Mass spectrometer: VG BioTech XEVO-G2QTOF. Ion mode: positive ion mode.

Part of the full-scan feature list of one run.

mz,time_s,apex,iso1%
314.279,575,3.7e2,-
110.020,575,5.0e2,-
475.331,576,4.1e2,-
637.380,576,3.8e2,-
314.281,576,3.9e2,-
184.990,577,4.6e2,-
311.256,577,4.8e2,-
332.285,577,4.0e2,-
475.326,578,3.6e2,-
314.277,578,3.6e2,-
90.506,578,3.6e2,-
279.096,578,3.8e2,-
311.253,578,4.8e2,-
356.158,578,5.2e2,-
111.522,579,3.8e2,-
184.984,579,6.0e2,-
90.508,579,4.2e2,-
141.983,580,4.3e2,-
111.522,580,4.3e2,-
184.986,581,6.5e2,-
184.984,581,5.2e2,-
141.984,582,4.1e2,-
454.299,582,3.9e2,-
223.988,582,3.9e2,-
279.233,582,9.1e2,-
307.222,582,3.8e2,-
215.180,583,1.0e3,-
325.237,583,1.0e3,-
156.990,583,3.8e2,-
307.227,583,6.3e2,-
184.988,584,4.1e2,-
116.071,584,4.0e2,-
313.268,584,3.9e2,-
110.020,584,4.3e2,-
139.988,584,9.6e2,-
325.238,584,9.7e2,-
234.195,584,3.7e2,-
325.245,584,4.2e2,-
454.288,585,6.1e2,-
279.236,585,3.8e2,-
